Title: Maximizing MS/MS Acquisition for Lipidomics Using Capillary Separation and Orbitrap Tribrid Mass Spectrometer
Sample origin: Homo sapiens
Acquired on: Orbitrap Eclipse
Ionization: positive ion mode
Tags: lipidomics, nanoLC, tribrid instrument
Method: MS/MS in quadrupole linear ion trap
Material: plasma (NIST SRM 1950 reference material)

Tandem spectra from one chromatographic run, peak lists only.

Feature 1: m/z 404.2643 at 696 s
- 226.9960 | 100
- 297.1530 | 65
- 223.0910 | 61
- 225.0560 | 43
- 301.0020 | 36
- 239.1560 | 30
- 241.1261 | 29
- 226.0660 | 26
- 221.0331 | 24
- 99.1121 | 22
- 149.0680 | 20
- 315.0950 | 20
- 295.0670 | 19
- 151.0040 | 14
- 73.0050 | 13
- 167.0450 | 12
- 228.9490 | 12
- 168.9290 | 12
- 239.9981 | 11
- 90.9300 | 10
- 240.7900 | 10
- 123.0530 | 9
- 299.0491 | 9
- 296.7080 | 6
- 300.2850 | 6
- 386.2981 | 6
- 202.1320 | 6
- 167.8400 | 6
- 100.1310 | 5
- 283.1001 | 5
- 333.0601 | 5
- 296.1470 | 5
- 121.1121 | 5
- 172.1570 | 4
- 95.0120 | 4
- 143.0700 | 4

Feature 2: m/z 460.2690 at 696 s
- 359.0020 | 100
- 429.1430 | 30
- 149.0420 | 15
- 73.0300 | 14
- 91.0551 | 12
- 340.8490 | 11
- 119.0480 | 8
- 166.9571 | 8
- 341.1820 | 8
- 224.9561 | 5
- 120.0281 | 5
- 445.1420 | 5
- 133.0840 | 4
- 135.0740 | 3
- 223.0370 | 3
- 343.0750 | 3
- 358.1130 | 2

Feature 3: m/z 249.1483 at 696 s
- 249.1451 | 100
- 161.0031 | 48
- 193.1130 | 40
- 56.9821 | 30
- 118.0840 | 24
- 136.9890 | 16
- 133.0771 | 15
- 109.0810 | 15
- 59.0700 | 15
- 159.9431 | 15
- 121.0981 | 13
- 104.9840 | 12
- 95.0581 | 12
- 230.9890 | 11
- 189.1420 | 11
- 163.1301 | 10
- 149.1310 | 10
- 123.1010 | 10
- 151.0530 | 9
- 107.1360 | 9
- 68.9721 | 9
- 221.1490 | 9
- 80.9660 | 8
- 147.1200 | 8
- 175.0550 | 8
- 202.9650 | 8
- 143.0110 | 7
- 85.0001 | 7
- 207.1451 | 7
- 93.0650 | 7
- 130.9960 | 6
- 179.0291 | 6
- 119.0380 | 6
- 115.0951 | 6
- 205.1260 | 5
- 125.1201 | 5

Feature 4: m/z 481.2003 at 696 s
- 464.2061 | 100
- 464.7090 | 19
- 348.0550 | 13
- 213.1080 | 12
- 447.1910 | 10
- 99.0820 | 9
- 141.9821 | 9
- 84.9731 | 8
- 405.2031 | 8
- 229.0471 | 7
- 143.0350 | 7
- 436.3191 | 7
- 435.9920 | 6
- 164.0681 | 6
- 275.0020 | 6
- 446.2361 | 6
- 122.9921 | 6
- 87.9600 | 6
- 422.1201 | 6
- 391.0410 | 6
- 283.1240 | 5
- 159.0080 | 5
- 285.0431 | 5
- 102.0180 | 5
- 409.2810 | 5
- 271.0081 | 5
- 388.0020 | 5
- 378.1081 | 5
- 330.8170 | 5
- 273.0330 | 5
- 177.1240 | 4
- 393.3250 | 4
- 193.0980 | 4
- 209.1701 | 4
- 447.5330 | 4
- 438.5051 | 4

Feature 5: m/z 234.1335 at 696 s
- 56.9011 | 100
- 179.0860 | 97
- 220.1111 | 21
- 217.1561 | 8
- 122.9901 | 7
- 107.0420 | 6
- 95.0800 | 5
- 161.1210 | 5
- 119.0220 | 4
- 81.0190 | 4
- 147.0161 | 4
- 133.0750 | 4
- 101.0421 | 3
- 121.1250 | 3
- 207.0360 | 3
- 164.9890 | 3
- 105.0301 | 3
- 175.2121 | 3
- 135.0550 | 3
- 173.8840 | 3
- 151.0750 | 3
- 44.9580 | 2
- 193.0510 | 2
- 68.9870 | 2
- 108.9520 | 2
- 219.0730 | 2

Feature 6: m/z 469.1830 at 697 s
- 184.0610 | 100
- 370.2130 | 37
- 452.2220 | 13
- 87.0950 | 12
- 123.1231 | 11
- 141.9381 | 10
- 453.0231 | 10
- 417.1530 | 10
- 102.1270 | 9
- 83.9741 | 8
- 371.2650 | 7
- 320.1841 | 7
- 177.1120 | 6
- 293.0070 | 6
- 202.1400 | 6
- 133.0681 | 6
- 124.0441 | 6
- 238.1701 | 5
- 333.2030 | 5
- 140.1871 | 5
- 410.2701 | 5
- 139.0610 | 4
- 245.1820 | 4
- 381.8811 | 4
- 319.0650 | 4
- 434.1600 | 4
- 249.1070 | 4
- 458.1390 | 4
- 399.3500 | 3
- 287.1990 | 3
- 172.0211 | 3
- 128.0450 | 3
- 312.7980 | 3
- 203.0161 | 3
- 138.1370 | 3
- 393.3080 | 3

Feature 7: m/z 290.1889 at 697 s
- 242.1781 | 100
- 234.1371 | 22
- 99.0880 | 17
- 272.1930 | 14
- 73.9470 | 14
- 56.9790 | 12
- 122.0790 | 12
- 57.9910 | 12
- 85.0131 | 11
- 123.0801 | 9
- 168.2150 | 8
- 88.0610 | 8
- 95.0271 | 7
- 81.0860 | 7
- 118.0070 | 7
- 142.9450 | 6
- 145.0590 | 6
- 55.9480 | 6
- 121.0540 | 6
- 135.1271 | 5
- 201.8400 | 5
- 192.9880 | 5
- 102.0790 | 5
- 216.0830 | 4
- 109.0390 | 4
- 110.0190 | 4
- 202.2260 | 4
- 83.0870 | 3
- 185.1851 | 3
- 111.1001 | 3
- 97.0450 | 3
- 156.2010 | 3
- 164.9431 | 3
- 169.0590 | 3
- 242.9161 | 3
- 189.9680 | 3

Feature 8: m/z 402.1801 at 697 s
- 225.9830 | 100
- 224.9960 | 97
- 99.0301 | 92
- 296.0860 | 86
- 240.0101 | 66
- 239.1030 | 59
- 222.0680 | 56
- 221.0780 | 41
- 300.0970 | 40
- 100.0130 | 29
- 149.1041 | 25
- 295.0980 | 22
- 314.1430 | 22
- 167.0070 | 18
- 150.0991 | 18
- 91.1070 | 16
- 298.9951 | 16
- 73.0090 | 15
- 167.9591 | 14
- 171.0720 | 14
- 227.9700 | 14
- 227.1700 | 10
- 313.3270 | 8
- 185.1000 | 7
- 202.1310 | 7
- 282.1290 | 7
- 129.0601 | 6
- 121.0950 | 6
- 223.1261 | 6
- 385.1611 | 6
- 74.0110 | 6
- 123.0451 | 5
- 91.9320 | 5
- 124.1180 | 4
- 165.0000 | 4
- 80.9200 | 4

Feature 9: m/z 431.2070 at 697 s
- 133.0260 | 100
- 99.0591 | 17
- 135.1070 | 10
- 119.0631 | 7
- 150.9960 | 4
- 129.1010 | 4
- 360.9460 | 4
- 208.9590 | 4
- 297.0991 | 4
- 111.0121 | 3
- 81.0090 | 3
- 134.0660 | 3
- 69.0130 | 3
- 123.0281 | 2
- 413.1461 | 2
- 107.0841 | 2
- 72.9550 | 2

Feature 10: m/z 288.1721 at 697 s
- 158.9100 | 100
- 215.0930 | 85
- 116.0620 | 75
- 57.0171 | 28
- 203.0970 | 28
- 102.0280 | 21
- 86.0790 | 16
- 135.0890 | 11
- 271.1221 | 10
- 81.0311 | 10
- 72.8911 | 9
- 95.0341 | 8
- 202.1250 | 7
- 99.0590 | 7
- 201.8030 | 7
- 270.0400 | 7
- 112.1240 | 6
- 161.1131 | 6
- 201.0650 | 6
- 149.0570 | 5
- 85.0080 | 5
- 82.9820 | 5
- 228.0821 | 5
- 143.0070 | 5
- 125.0950 | 5
- 209.9901 | 5
- 103.0941 | 5
- 123.0190 | 4
- 253.0921 | 4
- 74.0170 | 4
- 54.9170 | 4
- 68.9090 | 4
- 84.1190 | 4
- 225.2300 | 4
- 246.1841 | 4
- 100.0440 | 4

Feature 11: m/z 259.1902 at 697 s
- 133.0420 | 100
- 99.0730 | 74
- 241.1030 | 67
- 111.1221 | 67
- 213.0270 | 56
- 135.0010 | 54
- 215.0690 | 50
- 199.2280 | 49
- 217.0431 | 48
- 129.0810 | 47
- 161.0370 | 46
- 119.0360 | 45
- 100.9850 | 44
- 158.9960 | 41
- 185.0881 | 40
- 80.9661 | 39
- 146.9880 | 38
- 156.9620 | 35
- 72.9541 | 35
- 56.9860 | 32
- 162.9360 | 31
- 231.1400 | 30
- 203.0930 | 29
- 96.9641 | 29
- 145.0861 | 29
- 121.1331 | 27
- 68.9611 | 27
- 123.0420 | 27
- 174.9360 | 27
- 182.9971 | 24
- 89.1271 | 23
- 169.0111 | 23
- 71.0590 | 22
- 143.0111 | 21
- 95.0571 | 21
- 93.1021 | 20

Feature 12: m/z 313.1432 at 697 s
- 139.1510 | 100
- 149.0080 | 100
- 226.0930 | 97
- 54.9081 | 88
- 90.9680 | 86
- 203.0131 | 82
- 186.9850 | 70
- 81.0810 | 58
- 121.0340 | 50
- 57.0360 | 40
- 71.0830 | 37
- 102.1220 | 31
- 92.0500 | 31
- 133.1171 | 30
- 123.0690 | 30
- 227.0430 | 28
- 55.9451 | 23
- 224.9381 | 22
- 93.0710 | 21
- 185.1190 | 20
- 97.0900 | 18
- 68.9980 | 18
- 151.0180 | 18
- 109.1260 | 16
- 81.9611 | 15
- 202.1080 | 15
- 297.0261 | 15
- 104.9790 | 14
- 145.0200 | 13
- 149.9821 | 13
- 269.2171 | 13
- 255.0911 | 13
- 111.1340 | 12
- 99.0500 | 12
- 100.9860 | 12
- 161.1521 | 11

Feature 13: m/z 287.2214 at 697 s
- 202.0511 | 100
- 201.0080 | 47
- 98.9741 | 27
- 135.0511 | 18
- 69.0581 | 15
- 269.1071 | 13
- 227.1700 | 11
- 136.0690 | 10
- 54.9961 | 9
- 111.0690 | 9
- 213.0680 | 9
- 174.1201 | 8
- 143.0720 | 6
- 173.0930 | 5
- 97.0760 | 5
- 170.8840 | 5
- 161.8170 | 5
- 162.9150 | 5
- 259.1051 | 5
- 161.0261 | 5
- 81.0030 | 5
- 85.0470 | 4
- 175.1020 | 4
- 64.8890 | 4
- 251.1081 | 4
- 229.1321 | 4
- 72.9590 | 3
- 84.0700 | 3
- 184.9731 | 3
- 217.1910 | 3
- 115.0710 | 3
- 95.0280 | 3
- 199.1971 | 3
- 109.0670 | 3
- 189.0701 | 3
- 231.2260 | 3

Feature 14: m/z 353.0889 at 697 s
- 188.9790 | 100
- 164.9671 | 35
- 98.9680 | 24
- 335.1990 | 14
- 293.0410 | 9
- 84.9491 | 9
- 95.0690 | 8
- 279.0200 | 7
- 100.0071 | 7
- 220.9821 | 7
- 151.0890 | 7
- 269.0350 | 7
- 57.0080 | 6
- 168.9421 | 6
- 133.0970 | 6
- 68.9780 | 5
- 317.1480 | 5
- 247.1090 | 5
- 145.0920 | 5
- 307.2010 | 4
- 135.0711 | 4
- 96.9081 | 4
- 111.0510 | 4
- 81.0501 | 4
- 204.9280 | 4
- 233.0231 | 4
- 295.1960 | 4
- 54.9381 | 3
- 70.9810 | 3
- 202.0701 | 3
- 84.1201 | 3
- 83.0950 | 3
- 123.9330 | 3
- 138.9381 | 3
- 325.2151 | 3
- 296.8450 | 3

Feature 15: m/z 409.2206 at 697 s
- 228.9821 | 100
- 270.9690 | 72
- 133.0191 | 35
- 123.0711 | 27
- 391.1090 | 24
- 56.9190 | 22
- 107.0620 | 20
- 349.1441 | 19
- 373.2650 | 18
- 203.1930 | 16
- 306.9960 | 16
- 207.1330 | 15
- 326.8381 | 13
- 353.3100 | 13
- 239.2080 | 12
- 83.0480 | 12
- 105.0261 | 12
- 202.1120 | 12
- 195.0661 | 12
- 377.0441 | 12
- 291.1641 | 12
- 367.0730 | 11
- 108.9270 | 11
- 159.0071 | 10
- 245.0590 | 10
- 352.8300 | 10
- 293.0880 | 10
- 193.0200 | 10
- 210.1591 | 10
- 351.0450 | 10
- 219.0321 | 10
- 120.9350 | 10
- 335.2580 | 9
- 381.1111 | 9
- 190.9550 | 8
- 290.0140 | 8

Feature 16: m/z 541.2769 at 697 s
- 127.0400 | 100
- 215.9570 | 11
- 302.0481 | 9
- 123.1060 | 9
- 481.1081 | 8
- 407.1800 | 7
- 469.7780 | 7
- 317.1310 | 7
- 513.1740 | 6
- 314.3381 | 6
- 201.9520 | 6
- 284.8990 | 5
- 293.0710 | 5
- 333.1181 | 5
- 185.1801 | 5
- 460.3910 | 4
- 195.0671 | 4
- 467.1230 | 4
- 247.1870 | 4
- 523.3320 | 4
- 352.9641 | 4
- 340.1501 | 4
- 447.0260 | 4
- 158.1260 | 4
- 399.4521 | 3
- 241.1850 | 3
- 522.9240 | 3
- 327.1620 | 3
- 299.2211 | 3
- 411.2800 | 3
- 237.0930 | 3
- 442.6910 | 3
- 84.9970 | 3
- 119.0940 | 3
- 228.2620 | 3
- 391.1530 | 3

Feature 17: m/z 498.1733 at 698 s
- 453.2141 | 100
- 424.1500 | 15
- 285.1811 | 12
- 452.4011 | 10
- 202.0560 | 10
- 452.0620 | 10
- 450.6781 | 9
- 471.2970 | 9
- 184.9511 | 9
- 215.9591 | 9
- 130.0020 | 9
- 378.6580 | 9
- 84.0730 | 8
- 203.0201 | 8
- 479.0591 | 8
- 392.3051 | 7
- 184.0220 | 7
- 365.0540 | 7
- 85.0280 | 6
- 277.1540 | 6
- 485.3021 | 6
- 481.2671 | 6
- 118.9701 | 6
- 245.1760 | 5
- 102.0941 | 5
- 298.0680 | 5
- 197.1150 | 5
- 470.8790 | 5
- 318.2320 | 5
- 439.3520 | 5
- 379.4301 | 5
- 445.1411 | 5
- 159.0190 | 4
- 250.9610 | 4
- 143.0111 | 4
- 284.1000 | 4

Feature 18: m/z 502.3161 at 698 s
- 90.0660 | 100
- 119.1080 | 55
- 120.0980 | 21
- 120.9960 | 13
- 123.1151 | 11
- 71.9870 | 10
- 135.0711 | 7
- 280.9731 | 7
- 416.0061 | 6
- 298.9690 | 6
- 174.0751 | 5
- 300.1670 | 5
- 468.2330 | 5
- 410.0800 | 5
- 334.7310 | 5
- 102.0381 | 5
- 135.9650 | 5
- 109.0111 | 4
- 345.8670 | 4
- 84.1011 | 4
- 486.2440 | 4
- 299.8150 | 4
- 202.0190 | 4
- 415.0990 | 4
- 73.0350 | 4
- 74.0530 | 4
- 226.9120 | 4
- 327.2120 | 3
- 454.4151 | 3
- 472.3150 | 3
- 149.0390 | 3
- 353.7890 | 3
- 359.3151 | 3
- 81.0290 | 3
- 384.6870 | 3
- 142.0060 | 3

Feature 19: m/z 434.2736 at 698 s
- 119.1151 | 100
- 120.0910 | 65
- 135.1320 | 32
- 136.0551 | 24
- 121.0640 | 16
- 137.0840 | 10
- 69.0151 | 6
- 417.2680 | 4
- 129.0461 | 4
- 283.1610 | 4
- 107.1190 | 3
- 147.0381 | 3
- 110.9820 | 2
- 282.1270 | 2
- 130.0201 | 2

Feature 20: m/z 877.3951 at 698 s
- 437.1650 | 100
- 463.1530 | 33
- 553.3140 | 10
- 590.9241 | 9
- 405.3671 | 7
- 467.6580 | 7
- 704.2170 | 6
- 578.8710 | 6
- 716.4680 | 6
- 643.4560 | 5
- 123.1671 | 5
- 438.0930 | 5
- 827.5530 | 5
- 451.1931 | 5
- 570.5460 | 4
- 677.1901 | 4
- 688.3741 | 4
- 247.0720 | 4
- 624.9280 | 4
- 99.1180 | 4
- 502.7260 | 4
- 174.8421 | 4
- 805.2451 | 4
- 849.6141 | 4
- 577.0700 | 4
- 133.9840 | 4
- 664.9750 | 4
- 409.2730 | 4
- 743.6460 | 4
- 407.3600 | 3
- 684.1600 | 3
- 472.9410 | 3
- 816.6770 | 3
- 303.2430 | 3
- 586.4321 | 3
- 429.9521 | 3

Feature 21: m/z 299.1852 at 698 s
- 281.1400 | 100
- 283.0660 | 20
- 135.0520 | 16
- 56.9260 | 15
- 164.9910 | 15
- 133.0590 | 15
- 83.0460 | 12
- 134.0110 | 10
- 69.0020 | 9
- 162.9550 | 9
- 195.1071 | 8
- 80.9851 | 8
- 123.0170 | 8
- 95.1300 | 7
- 117.0130 | 7
- 253.0350 | 6
- 109.1501 | 6
- 263.2680 | 6
- 84.9411 | 5
- 67.0600 | 5
- 227.1220 | 5
- 228.9880 | 5
- 121.0970 | 5
- 54.9380 | 5
- 99.0841 | 5
- 225.1111 | 4
- 72.9770 | 4
- 239.0800 | 4
- 145.0451 | 4
- 139.1270 | 3
- 107.0671 | 3
- 104.9601 | 3
- 141.0390 | 3
- 119.0750 | 3
- 71.0120 | 3
- 97.0690 | 3

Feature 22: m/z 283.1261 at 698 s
- 142.0580 | 100
- 88.1171 | 35
- 54.9481 | 11
- 283.1241 | 6
- 119.1121 | 5
- 135.1220 | 3
- 57.0401 | 2
- 69.0281 | 2

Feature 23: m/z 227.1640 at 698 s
- 54.9291 | 100
- 83.0591 | 46
- 72.9031 | 19
- 209.1331 | 8
- 121.0630 | 5
- 56.9691 | 5
- 69.0610 | 4
- 95.0450 | 4
- 107.0250 | 4
- 97.0750 | 4
- 123.0600 | 3
- 81.0161 | 3
- 171.1360 | 3
- 135.0540 | 3
- 111.0041 | 3
- 84.9790 | 3
- 71.0520 | 2

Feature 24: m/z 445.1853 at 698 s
- 358.9500 | 100
- 203.1230 | 43
- 149.0710 | 29
- 91.0741 | 28
- 73.0160 | 28
- 204.0950 | 27
- 340.9531 | 20
- 167.0051 | 19
- 185.0600 | 13
- 133.0540 | 11
- 324.9900 | 9
- 139.0511 | 9
- 71.0520 | 9
- 225.0491 | 8
- 223.0681 | 8
- 239.1720 | 6
- 342.8600 | 6
- 186.0591 | 5
- 241.0821 | 5
- 56.9280 | 4
- 221.0190 | 4
- 123.1260 | 4
- 140.0051 | 4
- 429.0471 | 3
- 221.9951 | 3
- 301.0320 | 3
- 285.0600 | 3
- 121.0850 | 3
- 316.1781 | 2
- 356.9980 | 2

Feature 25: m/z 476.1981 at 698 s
- 202.0950 | 100
- 284.7220 | 70
- 123.0571 | 56
- 102.1200 | 50
- 372.1300 | 43
- 384.7851 | 42
- 298.1071 | 40
- 334.7541 | 36
- 239.9951 | 36
- 226.1150 | 31
- 184.1700 | 31
- 223.0821 | 30
- 148.9510 | 30
- 285.2271 | 28
- 238.9391 | 27
- 225.1180 | 27
- 297.1801 | 27
- 228.1500 | 26
- 302.1340 | 26
- 150.8230 | 25
- 233.9910 | 23
- 461.2740 | 23
- 296.0140 | 23
- 149.9870 | 22
- 81.0260 | 21
- 284.2620 | 19
- 241.0510 | 19
- 222.1090 | 18
- 300.9640 | 17
- 324.2410 | 16
- 227.1980 | 16
- 241.8390 | 16
- 371.2020 | 16
- 299.9670 | 16
- 118.9901 | 14
- 166.8791 | 14

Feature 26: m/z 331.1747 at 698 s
- 98.9680 | 100
- 108.0900 | 29
- 176.9850 | 15
- 228.9280 | 10
- 117.0151 | 9
- 271.1521 | 9
- 313.1591 | 7
- 161.0491 | 7
- 175.1321 | 7
- 115.0530 | 6
- 215.0920 | 6
- 243.0261 | 6
- 148.8761 | 6
- 54.9860 | 5
- 57.0391 | 5
- 94.9700 | 5
- 123.0881 | 5
- 85.0530 | 5
- 109.0660 | 4
- 91.0731 | 4
- 295.2381 | 4
- 136.9351 | 4
- 237.9790 | 4
- 97.0300 | 4
- 157.0910 | 4
- 187.0620 | 4
- 203.0240 | 4
- 159.0051 | 4
- 253.0770 | 4
- 170.9520 | 4
- 66.8801 | 3
- 105.0460 | 3
- 193.1420 | 3
- 285.0700 | 3
- 73.0170 | 3
- 129.9601 | 3

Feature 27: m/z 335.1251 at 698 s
- 301.1290 | 100
- 161.0220 | 83
- 122.0560 | 78
- 149.0241 | 72
- 120.8950 | 63
- 98.0030 | 49
- 82.9630 | 48
- 133.1371 | 42
- 241.8240 | 42
- 276.0090 | 41
- 279.9480 | 37
- 57.0470 | 36
- 81.0110 | 35
- 169.1810 | 34
- 285.1770 | 33
- 85.0270 | 33
- 102.1300 | 31
- 95.0750 | 31
- 100.0100 | 31
- 123.0711 | 31
- 69.0280 | 29
- 150.1291 | 27
- 201.2480 | 25
- 144.9741 | 25
- 291.2591 | 24
- 308.2380 | 23
- 294.2350 | 22
- 242.1601 | 21
- 135.8921 | 20
- 224.1451 | 20
- 163.9571 | 19
- 109.0420 | 19
- 129.0251 | 18
- 99.0450 | 17
- 72.0710 | 17
- 135.1750 | 17

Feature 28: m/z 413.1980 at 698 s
- 133.0370 | 100
- 119.1031 | 42
- 129.0820 | 17
- 123.1371 | 16
- 301.3130 | 16
- 202.2010 | 14
- 110.9910 | 13
- 85.0590 | 11
- 135.0510 | 11
- 80.9330 | 11
- 395.3311 | 9
- 385.0171 | 9
- 82.9010 | 8
- 284.9791 | 8
- 177.1280 | 7
- 69.0611 | 7
- 212.9691 | 7
- 251.0610 | 7
- 100.9701 | 7
- 267.2010 | 6
- 284.3470 | 6
- 227.1891 | 6
- 140.0821 | 6
- 148.9701 | 6
- 189.0211 | 5
- 56.9210 | 5
- 203.2041 | 5
- 70.8890 | 5
- 105.0400 | 5
- 139.0121 | 5
- 151.0160 | 5
- 171.0291 | 5
- 157.0160 | 4
- 95.1251 | 4
- 143.0040 | 4
- 209.0770 | 4

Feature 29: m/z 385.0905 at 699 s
- 225.0851 | 100
- 239.0020 | 55
- 221.0851 | 36
- 91.0330 | 25
- 299.0920 | 24
- 98.9901 | 23
- 295.0960 | 18
- 167.0291 | 18
- 227.0440 | 16
- 148.9740 | 14
- 102.0421 | 10
- 159.9200 | 8
- 72.9581 | 6
- 281.0230 | 5
- 202.0620 | 5
- 123.1040 | 5
- 243.9471 | 5
- 313.1050 | 5
- 215.9960 | 4
- 234.0851 | 3
- 284.7381 | 3
- 334.8690 | 3
- 184.0110 | 3
- 81.0090 | 2
- 284.1971 | 2
- 229.1640 | 2
- 203.1981 | 2

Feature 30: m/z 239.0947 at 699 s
- 222.0740 | 100
- 110.9930 | 40
- 212.0390 | 32
- 130.1400 | 25
- 56.9281 | 22
- 82.9990 | 22
- 81.0050 | 19
- 158.0671 | 17
- 91.0850 | 17
- 123.1050 | 15
- 105.0710 | 14
- 57.9040 | 14
- 110.0061 | 14
- 197.1150 | 13
- 99.1230 | 12
- 195.1260 | 12
- 59.9920 | 11
- 116.0730 | 11
- 117.0631 | 11
- 106.8490 | 11
- 105.9430 | 11
- 58.9390 | 11
- 208.1761 | 11
- 150.8400 | 10
- 54.9730 | 10
- 205.0940 | 10
- 102.9421 | 10
- 136.1330 | 10
- 114.0981 | 10
- 94.9710 | 10
- 69.0550 | 9
- 184.2180 | 9
- 121.0750 | 9
- 225.0690 | 9
- 182.9030 | 9
- 97.0900 | 8

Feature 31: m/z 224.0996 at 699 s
- 149.8990 | 100
- 148.9620 | 54
- 178.0690 | 8
- 91.0240 | 8
- 93.1080 | 8
- 73.0200 | 7
- 92.0420 | 6
- 209.1070 | 6
- 196.0350 | 6
- 74.0450 | 5
- 166.9091 | 4
- 75.0780 | 4
- 206.1190 | 4
- 177.0700 | 3
- 209.9931 | 3
- 100.0340 | 3
- 166.1310 | 3
- 167.9891 | 3
- 163.9720 | 2
- 107.1211 | 2
- 134.0530 | 2
- 141.9960 | 2

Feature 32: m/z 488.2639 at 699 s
- 119.0571 | 100
- 74.0520 | 33
- 120.1070 | 32
- 76.0440 | 19
- 135.0450 | 16
- 99.0590 | 15
- 75.0070 | 11
- 133.0850 | 10
- 120.9691 | 7
- 69.0030 | 6
- 472.1330 | 6
- 136.0160 | 6
- 102.0021 | 5
- 147.0870 | 5
- 123.0610 | 5
- 402.0120 | 4
- 417.2711 | 4
- 129.0251 | 4
- 446.1571 | 4
- 279.2760 | 3
- 395.6671 | 3
- 282.0780 | 3
- 461.9460 | 3
- 416.0140 | 3
- 193.1950 | 3
- 354.2031 | 3
- 390.2230 | 3
- 80.9411 | 2
- 85.9540 | 2
- 339.1510 | 2
- 281.0341 | 2
- 346.3010 | 2

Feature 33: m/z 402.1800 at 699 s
- 226.9460 | 100
- 387.1610 | 71
- 224.1240 | 65
- 298.1780 | 53
- 296.9490 | 51
- 226.0070 | 50
- 228.1821 | 50
- 301.9710 | 48
- 148.9390 | 48
- 241.0240 | 46
- 227.8790 | 44
- 363.1421 | 44
- 222.1040 | 38
- 221.0811 | 34
- 122.9831 | 34
- 168.9570 | 34
- 71.0421 | 33
- 345.0991 | 33
- 228.9500 | 30
- 347.1350 | 30
- 81.0820 | 29
- 300.9850 | 28
- 99.0370 | 28
- 327.1051 | 27
- 316.1761 | 24
- 184.1110 | 22
- 109.0661 | 21
- 348.9921 | 21
- 239.0891 | 20
- 144.8740 | 20
- 222.7751 | 19
- 56.9201 | 19
- 151.0361 | 19
- 202.2470 | 19
- 143.1580 | 18
- 315.0410 | 18

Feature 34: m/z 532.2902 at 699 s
- 119.0741 | 100
- 118.1460 | 35
- 202.0470 | 9
- 123.1150 | 9
- 216.0470 | 8
- 117.1030 | 6
- 111.0570 | 6
- 515.2581 | 6
- 83.9881 | 6
- 135.0030 | 5
- 116.0690 | 5
- 184.0840 | 5
- 284.0540 | 4
- 334.6811 | 4
- 357.4420 | 3
- 485.9590 | 3
- 100.1210 | 3
- 514.0961 | 3
- 146.9940 | 3
- 460.7371 | 3
- 217.1630 | 3
- 128.9061 | 3
- 284.7190 | 3
- 245.2460 | 2
- 499.1900 | 2
- 285.1521 | 2
- 101.9690 | 2

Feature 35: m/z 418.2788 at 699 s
- 119.0561 | 100
- 120.0691 | 92
- 121.0540 | 27
- 122.0880 | 3
- 135.0600 | 3
- 136.0690 | 2

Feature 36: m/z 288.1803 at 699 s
- 158.9651 | 100
- 215.0300 | 72
- 116.0871 | 59
- 56.9270 | 22
- 102.0740 | 16
- 86.0281 | 9
- 203.0260 | 7
- 271.1021 | 7
- 70.9440 | 7
- 84.9900 | 7
- 69.0330 | 6
- 100.1280 | 6
- 72.9820 | 6
- 270.1420 | 6
- 83.0291 | 6
- 147.1560 | 5
- 74.0090 | 5
- 123.0730 | 5
- 202.2210 | 5
- 135.1210 | 4
- 95.0350 | 4
- 140.9971 | 4
- 201.8610 | 4
- 171.9751 | 4
- 161.1120 | 4
- 169.1370 | 3
- 214.0430 | 3
- 112.1200 | 3
- 100.9050 | 3
- 210.0720 | 3
- 81.1031 | 3
- 88.0691 | 3
- 109.0051 | 3
- 55.9891 | 2
- 200.9510 | 2
- 178.9781 | 2

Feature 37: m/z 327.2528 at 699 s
- 98.9850 | 100
- 233.0540 | 20
- 174.9361 | 11
- 152.9091 | 10
- 309.1320 | 10
- 250.8730 | 9
- 95.0230 | 7
- 56.9351 | 6
- 215.0471 | 5
- 229.1371 | 4
- 152.0060 | 4
- 251.2650 | 4
- 123.0090 | 4
- 291.1780 | 4
- 267.0770 | 4
- 165.1131 | 4
- 127.0630 | 4
- 228.0810 | 3
- 110.9810 | 3
- 121.0900 | 3
- 81.0490 | 3
- 137.0191 | 3
- 66.9740 | 3
- 217.0241 | 3
- 104.9660 | 2
- 135.1341 | 2
- 195.1210 | 2
- 91.0480 | 2
- 113.0350 | 2
- 171.0880 | 2
- 242.9581 | 2
- 88.9781 | 2
- 183.0450 | 2

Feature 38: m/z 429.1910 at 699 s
- 133.0251 | 100
- 119.0950 | 14
- 358.9540 | 12
- 98.9591 | 7
- 81.0110 | 4
- 73.0451 | 4
- 91.0420 | 4
- 204.1221 | 4
- 279.0830 | 3
- 129.0410 | 3
- 341.0400 | 3
- 148.9241 | 2
- 203.0531 | 2
- 167.0270 | 2
- 111.0210 | 2

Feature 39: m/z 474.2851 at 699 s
- 119.1170 | 100
- 60.0191 | 79
- 135.0420 | 21
- 415.1380 | 10
- 133.0680 | 9
- 59.0220 | 5
- 216.1480 | 3
- 281.0680 | 3
- 128.8590 | 3
- 147.0651 | 2
- 199.2041 | 2
- 260.2460 | 2
- 299.1871 | 2

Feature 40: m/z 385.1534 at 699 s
- 227.1020 | 100
- 225.0161 | 58
- 241.0230 | 39
- 301.0031 | 31
- 223.0550 | 29
- 221.0201 | 24
- 148.9380 | 23
- 239.0400 | 23
- 225.9951 | 22
- 73.0490 | 21
- 91.0270 | 21
- 166.9910 | 18
- 299.0190 | 17
- 297.1770 | 16
- 298.0260 | 15
- 222.0460 | 11
- 331.0880 | 10
- 369.2700 | 10
- 98.9910 | 9
- 168.9940 | 9
- 229.1320 | 8
- 283.0660 | 8
- 240.0311 | 8
- 151.0661 | 7
- 161.9210 | 7
- 83.0290 | 6
- 299.8730 | 6
- 327.1770 | 5
- 295.2301 | 5
- 300.2521 | 5
- 228.0410 | 5
- 123.1250 | 5
- 101.0420 | 5
- 168.0190 | 4
- 173.8920 | 4
- 296.1670 | 4
